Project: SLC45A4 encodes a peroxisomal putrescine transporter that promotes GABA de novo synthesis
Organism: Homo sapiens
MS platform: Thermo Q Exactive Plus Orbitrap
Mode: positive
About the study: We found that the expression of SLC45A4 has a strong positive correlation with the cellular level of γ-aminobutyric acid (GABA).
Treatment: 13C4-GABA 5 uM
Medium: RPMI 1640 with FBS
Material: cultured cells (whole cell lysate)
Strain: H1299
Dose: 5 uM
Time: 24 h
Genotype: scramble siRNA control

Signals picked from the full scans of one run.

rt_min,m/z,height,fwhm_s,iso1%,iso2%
1.22,95.086,5.4e4,5,-,-
1.22,508.990,5.2e4,61,-,-
1.22,227.164,4.4e4,4,-,-
1.22,352.305,4.0e4,6,-,-
1.22,411.093,3.5e4,3,-,-
1.22,272.221,3.3e4,3,-,-
1.23,538.519,1.6e5,5,40,-
1.23,227.211,8.2e4,5,-,-
1.23,536.503,8.2e4,3,-,-
1.23,329.153,7.3e4,5,-,-
1.23,533.349,7.2e4,4,-,-
1.23,617.510,6.3e4,4,-,-
1.23,339.289,5.7e4,6,-,-
1.23,311.178,5.5e4,3,-,-
1.23,352.320,5.2e4,4,-,-
1.23,838.558,4.8e4,4,-,-
1.23,364.341,4.7e4,2,-,-
1.23,493.326,4.5e4,3,-,-
1.23,324.274,3.5e4,18,-,-
1.23,247.968,3.4e4,4,-,-
1.23,191.143,9.9e4,5,-,-
1.23,773.492,8.3e4,7,-,-
1.23,606.237,8.3e4,6,-,-
1.23,380.330,5.6e4,4,-,-
1.23,396.295,5.2e4,3,-,-
1.23,288.944,5.2e4,44,-,-
1.23,354.336,4.1e4,3,-,-
1.24,414.214,2.6e5,7,-,-
1.24,408.368,4.4e4,3,-,-
1.24,634.268,4.2e4,1,-,-
1.25,560.500,8.7e4,5,-,-
1.25,310.158,4.3e4,2,-,-
1.25,768.536,2.8e5,2,48,-
1.25,432.237,7.7e4,4,-,-
1.25,611.191,4.7e4,4,-,-
1.26,480.244,7.6e4,5,-,-
1.26,404.206,6.9e4,5,-,-
1.26,211.012,6.9e4,8,-,-
1.26,463.327,5.6e4,5,-,-
1.26,558.485,4.2e4,2,-,-
1.26,652.498,3.7e4,3,-,-
1.26,409.280,5.2e4,3,-,-
1.27,400.247,7.7e4,4,-,-
1.27,910.627,5.7e4,4,-,-
1.27,424.362,4.7e4,4,-,-
1.28,326.377,2.7e5,6,30,-
1.28,722.554,1.5e5,5,-,-
1.28,855.569,9.3e4,5,-,-
1.28,445.232,5.1e4,4,-,-
1.28,886.628,2.6e5,5,63,-
1.28,859.600,1.7e5,5,-,-
1.28,885.616,1.2e5,5,-,-
1.28,774.540,9.9e4,5,-,-
1.28,298.346,9.7e4,6,-,-
1.28,893.681,8.7e4,5,-,-
1.28,889.646,7.0e4,5,-,-
1.28,318.190,5.2e4,4,-,-
1.29,914.660,1.3e5,6,54,-
1.29,316.001,5.5e4,9,-,-
1.29,435.315,3.0e5,9,17,-
1.29,854.566,2.1e5,5,-,-
1.29,856.580,2.0e5,6,-,-
1.29,790.571,1.5e5,5,46,-
1.29,776.554,1.1e5,4,46,-
1.29,770.510,1.1e5,6,-,-
1.29,912.644,8.8e4,6,-,-
1.29,423.769,7.7e4,6,-,-
1.29,577.518,7.7e4,5,-,-
1.29,723.556,6.8e4,5,-,-
1.29,802.534,5.7e4,5,-,-
1.30,858.596,2.9e5,6,-,-
1.30,797.585,2.8e5,5,-,-
1.30,799.601,1.3e5,6,-,-
1.30,818.565,1.0e5,6,-,-
1.30,788.519,9.8e4,3,-,-
1.30,829.551,8.5e4,6,-,-
1.30,916.672,7.1e4,4,-,-
1.30,882.596,5.3e4,3,-,-
1.30,698.555,4.9e4,2,-,-
1.30,890.661,1.7e5,5,57,-
1.30,820.581,1.4e5,6,56,-
1.30,717.560,1.0e5,5,-,-
1.30,424.776,8.9e4,4,-,-
1.30,779.538,8.8e4,5,-,-
1.30,796.523,7.7e4,6,-,-
1.30,795.066,6.3e4,3,-,-
1.30,739.508,6.1e4,5,-,-
1.30,386.255,5.7e4,7,-,-
1.31,790.536,3.0e5,5,48,-
1.31,822.597,2.2e5,5,64,-
1.31,764.520,2.2e5,5,45,-
1.31,798.535,2.2e5,7,50,-
1.31,822.634,2.1e5,5,46,-
1.31,824.649,2.1e5,6,47,-
1.31,884.612,1.9e5,6,-,-
1.31,742.572,1.7e5,6,50,-
1.31,778.573,1.5e5,5,44,-
1.31,752.519,1.4e5,5,53,-
1.31,820.619,1.4e5,3,51,-
1.31,864.570,1.4e5,6,58,-
1.31,410.761,1.2e5,3,-,-
1.31,857.585,1.1e5,6,-,-
1.31,867.666,1.1e5,5,-,-
1.31,818.601,9.5e4,5,-,-
1.31,758.060,8.1e4,3,-,-
1.31,817.622,7.7e4,5,-,-
1.31,850.629,7.2e4,3,-,-
1.31,826.592,7.0e4,4,-,-
1.31,868.650,6.3e4,3,-,-
1.31,256.154,5.8e4,5,-,-
1.31,796.618,2.9e5,5,49,-
1.31,700.571,2.8e5,5,48,-
1.31,767.574,2.2e5,6,-,-
1.31,717.524,1.9e5,4,-,-
1.31,892.677,1.6e5,6,-,-
1.31,369.351,1.2e5,10,-,-
1.31,796.075,1.1e5,5,79,-
1.31,232.169,8.6e4,9,-,-
1.31,890.582,7.9e4,6,-,-
1.31,105.034,6.6e4,4,-,-
1.31,825.556,6.1e4,2,-,-
1.31,184.073,6.0e4,3,-,-
1.31,270.315,5.1e4,2,-,-
1.32,798.596,2.8e5,5,-,-
1.32,716.557,2.3e5,5,-,-
1.32,749.528,1.7e5,5,-,-
1.32,828.549,1.5e5,7,-,-
1.32,824.613,1.3e5,5,42,-
1.32,726.503,9.2e4,6,-,-
1.32,411.769,7.4e4,9,-,-
1.32,693.524,6.4e4,2,-,-
1.32,714.504,6.1e4,2,-,-
1.32,816.584,6.0e4,5,-,-
1.32,400.270,2.0e5,8,26,-
1.32,778.535,1.6e5,5,-,-
1.32,690.507,1.4e5,4,-,-
1.32,845.655,1.1e5,8,-,-
1.32,740.554,1.0e5,6,-,-
1.32,738.504,1.0e5,4,-,-
1.32,738.538,9.0e4,3,-,-
1.32,413.278,8.6e4,9,-,-
1.32,782.059,7.3e4,5,-,-
1.32,842.634,6.9e4,6,-,-
1.32,771.511,6.4e4,6,-,-
1.32,771.066,6.3e4,3,-,-
1.32,664.526,5.1e4,3,-,-
1.33,866.661,2.4e5,5,-,-
1.33,692.557,2.3e5,4,41,-
1.33,690.540,1.5e5,4,45,-
1.33,749.583,1.2e5,4,-,-
1.33,816.622,1.1e5,7,-,-
1.33,791.617,9.0e4,3,-,-
1.33,175.090,5.6e4,4,-,-
1.33,639.675,5.5e4,3,-,-
1.34,692.521,1.6e5,3,-,-
1.34,702.540,1.1e5,4,-,-
1.34,858.550,1.0e5,8,58,-
1.34,824.550,1.0e5,7,-,-
1.34,772.074,7.6e4,2,-,-
1.34,284.331,7.0e4,3,-,-
1.34,293.195,5.0e4,3,-,-
1.34,385.753,1.4e5,7,-,-
1.34,313.333,1.1e5,5,-,-
1.34,314.341,8.4e4,4,-,-
1.34,554.904,6.7e4,13,-,-
1.34,259.153,5.6e4,3,-,-
1.34,85.076,5.0e4,2,-,-
1.35,844.651,2.1e5,8,-,-
1.35,819.639,2.0e5,8,-,-
1.35,358.367,1.4e5,4,-,-
1.35,625.659,1.3e5,4,-,-
1.35,783.067,1.0e5,6,-,-
1.35,342.354,9.0e4,5,-,-
1.35,776.578,8.1e4,3,-,-
1.35,217.106,1.1e5,3,-,-
1.35,836.540,8.2e4,7,-,-
1.35,650.438,7.8e4,3,-,-
1.35,381.253,5.1e4,2,-,-
1.35,235.154,4.7e4,2,-,-
1.36,398.761,1.4e5,8,-,-
1.36,359.163,7.0e4,3,-,-
1.36,282.278,6.5e4,3,-,-
1.36,813.681,5.4e4,2,-,-
1.36,298.274,4.2e4,2,-,-
1.36,256.299,1.3e5,4,-,-
1.36,713.711,1.1e5,4,51,-
1.36,846.665,6.5e4,6,-,-
1.36,240.015,5.1e4,6,-,-
1.37,675.542,1.3e5,4,-,-
1.37,904.588,1.2e5,5,-,-
1.37,689.557,7.8e4,4,-,-
1.37,344.329,7.4e4,6,-,-
1.37,496.339,2.3e5,4,-,-
1.37,701.557,1.6e5,4,34,-
1.37,351.001,7.7e4,50,-,-
1.37,356.978,5.3e4,4,-,-
1.38,304.285,1.2e5,4,-,-
1.38,263.031,6.5e4,16,-,-
1.38,132.102,5.7e4,3,-,-
1.38,399.263,5.7e4,3,-,-
1.38,117.091,5.6e4,10,-,-
1.38,725.555,2.4e5,5,34,-
1.38,304.007,2.0e5,13,-,-
1.38,412.777,1.6e5,9,-,-
1.38,524.371,1.6e5,4,31,-
1.38,104.107,1.4e5,21,-,-
1.38,316.001,9.5e4,15,-,-
1.38,244.263,7.0e4,4,-,-
1.38,905.592,6.4e4,3,-,-
1.38,250.177,6.2e4,4,-,-
1.38,391.777,6.0e4,4,-,-
1.38,331.208,5.3e4,5,-,-
1.38,530.287,4.9e4,3,-,-
1.39,522.355,1.5e5,4,-,-
1.39,356.990,8.3e4,14,-,-
1.39,144.927,7.9e4,14,-,-
1.39,497.342,6.6e4,5,-,-
1.39,284.972,6.1e4,13,-,-
1.39,286.948,5.8e4,25,-,-
1.39,201.996,5.8e4,28,-,-
1.39,230.247,5.4e4,4,-,-
1.39,445.382,4.6e4,7,-,-
1.39,544.336,4.2e4,3,-,-
1.39,478.323,1.4e5,4,-,-
1.39,252.188,4.8e4,4,-,-
1.39,262.113,4.8e4,2,-,-
1.39,317.959,4.5e4,10,-,-
1.40,315.963,1.1e5,23,-,-
1.40,478.763,5.3e4,2,-,-
1.40,216.027,4.4e4,28,-,-
1.40,289.125,4.1e4,3,-,-
1.41,223.058,2.0e5,18,-,-
1.41,241.973,1.6e5,19,-,-
1.41,195.624,9.6e4,3,-,-
1.41,356.939,7.3e4,18,-,-
1.41,142.006,6.2e4,17,-,-
1.41,194.146,4.6e4,3,-,-
1.41,211.012,1.2e5,13,-,-
1.41,397.966,7.6e4,13,-,-
1.41,154.645,4.9e4,3,-,-
1.41,302.243,4.3e4,2,-,-
1.42,282.949,1.8e5,14,-,-
1.42,196.126,6.2e4,10,-,-
1.42,270.001,6.2e4,8,-,-
1.42,80.988,5.3e4,22,-,-
1.42,106.972,4.2e4,8,-,-
1.42,183.024,2.5e5,23,-,-
1.42,239.665,2.2e5,12,-,-
1.42,168.154,1.8e5,4,-,-
1.42,340.020,9.7e4,16,-,-
1.42,414.953,9.1e4,15,-,-
1.42,284.206,7.9e4,9,-,-
1.42,141.983,7.5e4,32,-,-
1.42,343.009,4.8e4,14,-,-
1.42,78.956,3.7e4,3,-,-
1.43,182.025,2.7e5,22,-,-
1.43,297.006,1.1e5,28,-,-
1.43,186.024,6.1e4,16,-,-
1.43,166.048,4.6e4,2,-,-
1.43,200.128,4.4e4,2,-,-
1.43,225.997,2.2e5,15,-,-
1.43,156.138,1.2e5,9,-,-
1.43,107.120,1.0e5,11,-,-
1.43,266.172,6.3e4,5,-,-
1.43,508.990,5.0e4,9,-,-
1.43,165.112,4.6e4,5,-,-
1.44,496.956,2.9e5,15,-,-
1.44,364.016,2.5e5,19,-,-
1.44,147.162,1.7e5,13,-,-
1.44,255.980,1.7e5,24,-,-
1.44,157.083,1.7e5,9,-,-
1.44,139.018,1.4e5,24,-,-
1.44,342.960,8.8e4,12,-,-
1.44,224.008,8.2e4,16,-,-
1.44,324.041,8.0e4,19,-,-
1.44,130.123,7.1e4,9,-,-
1.44,90.977,6.8e4,14,-,-
1.44,147.171,5.7e4,6,-,-
1.44,245.135,5.0e4,7,-,-
1.44,348.977,4.6e4,7,-,-
1.44,337.983,4.6e4,5,-,-
1.44,542.965,4.4e4,6,-,-
1.44,167.013,4.4e4,3,-,-
1.44,457.959,4.4e4,8,-,-
1.44,114.128,2.9e5,14,-,-
1.44,299.970,1.7e5,22,-,-
1.44,455.979,1.6e5,13,-,-
1.44,159.185,1.2e5,14,-,-
1.44,281.951,1.1e5,16,-,-
1.44,207.028,1.1e5,17,-,-
1.44,160.181,7.5e4,11,-,-
1.44,392.347,7.0e4,12,-,-
1.44,175.180,6.7e4,12,-,-
1.44,195.044,5.6e4,21,-,-
1.44,127.123,5.5e4,19,-,-
1.44,243.045,4.1e4,6,-,-
1.44,568.998,3.9e4,7,-,-
1.45,231.254,2.6e5,9,17,-
1.45,339.970,1.7e5,16,-,-
1.45,184.971,1.3e5,16,-,-
1.45,261.130,9.9e4,8,-,-
1.45,196.952,9.8e4,14,-,-
1.45,286.941,8.6e4,15,-,-
1.45,226.047,5.4e4,23,-,-
1.45,300.201,5.4e4,16,-,-
1.45,106.997,5.3e4,9,-,-
1.45,243.053,5.1e4,11,-,-
1.45,344.227,4.8e4,8,-,-
1.45,419.274,2.4e5,29,-,-
1.45,245.042,1.2e5,17,-,-
1.45,449.336,5.9e4,16,-,-
1.45,365.018,4.9e4,20,-,-
1.45,228.971,4.4e4,2,-,-
1.46,181.981,2.5e5,16,-,-
1.46,266.974,1.5e5,16,-,-
1.46,208.024,1.4e5,21,-,-
1.46,340.996,1.3e5,26,-,-
1.46,141.998,1.2e5,16,-,-
1.46,301.983,9.5e4,14,-,-
1.46,405.994,9.3e4,13,-,-
1.46,92.071,9.1e4,10,-,-
1.46,116.986,9.1e4,17,-,-
1.46,239.148,8.6e4,15,-,-
1.46,411.009,8.4e4,14,-,-
1.46,168.946,6.8e4,19,-,-
1.46,140.999,6.2e4,16,-,-
1.46,274.974,6.1e4,18,-,-
1.46,503.976,5.8e4,11,-,-
1.46,300.023,5.6e4,21,-,-
1.46,237.028,5.0e4,12,-,-
1.46,148.172,4.7e4,6,-,-
1.46,497.959,4.6e4,9,-,-
1.46,166.107,4.3e4,3,-,-
1.46,262.112,4.2e4,5,-,-
1.46,526.935,3.9e4,4,-,-
1.47,202.026,8.8e4,12,-,-
1.47,264.985,8.0e4,14,-,-
1.47,136.062,6.6e4,43,-,-
1.47,115.087,6.5e4,31,-,-
1.47,322.005,5.9e4,26,-,-
1.47,84.045,5.7e4,41,-,-
1.47,219.036,5.4e4,19,-,-
1.47,408.342,4.3e4,8,-,-
1.47,189.052,3.6e4,3,-,-
1.47,227.223,3.5e4,2,-,-
1.47,358.011,2.0e5,15,-,-
1.47,240.975,1.4e5,22,-,-
1.47,486.995,1.1e5,13,-,-
1.47,578.958,1.1e5,13,-,-
1.47,424.962,6.8e4,11,-,-
1.47,115.619,6.2e4,13,-,-
1.47,284.010,5.0e4,15,-,-
1.47,364.952,4.3e4,2,-,-
1.48,282.013,3.0e5,18,-,-
1.48,298.994,1.5e5,15,-,-
1.48,584.976,9.7e4,11,-,-
1.48,72.081,9.3e4,28,-,-
1.48,187.191,8.9e4,13,-,-
1.48,438.942,8.1e4,14,-,-
1.48,116.107,7.5e4,23,-,-
1.48,168.052,7.1e4,24,-,-
1.48,174.082,6.2e4,12,-,-
1.48,240.002,6.1e4,17,-,-
1.48,331.003,5.7e4,15,-,-
1.48,142.134,5.7e4,7,-,-
1.48,182.982,5.6e4,12,-,-
1.48,427.990,5.1e4,13,-,-
1.48,242.046,5.0e4,12,-,-
1.48,145.133,4.7e4,29,-,-
1.48,250.948,3.8e4,8,-,-
1.48,366.013,3.6e4,3,-,-
1.48,168.147,3.6e4,5,-,-
1.48,146.117,2.8e5,25,-,-
1.48,142.035,2.2e5,23,-,-
1.48,106.086,1.7e5,21,-,-
1.48,134.117,1.4e5,23,-,-
1.48,480.978,1.3e5,18,-,-
1.48,112.979,1.1e5,21,-,-
1.48,189.018,1.0e5,22,-,-
1.48,316.985,9.7e4,13,-,-
1.48,158.972,9.5e4,28,-,-
1.48,265.176,7.3e4,18,-,-
1.48,208.075,5.9e4,24,-,-
1.48,264.977,5.7e4,17,-,-
1.48,162.005,3.8e4,3,-,-
1.49,188.175,2.6e5,14,-,-
1.49,152.948,1.6e5,22,-,-
1.49,398.988,9.5e4,12,-,-
1.49,74.061,8.7e4,25,-,-
1.49,116.071,6.2e4,25,-,-
1.49,101.116,5.4e4,19,-,-
1.49,436.944,4.8e4,8,-,-
1.49,166.048,4.8e4,3,-,-
1.49,299.986,4.7e4,17,-,-
1.49,406.989,4.6e4,12,-,-
1.49,204.015,2.4e5,17,-,-
1.49,323.002,1.7e5,13,-,-
1.49,97.992,1.3e5,18,-,-
1.49,154.946,8.1e4,21,-,-
1.49,224.000,7.7e4,14,-,-
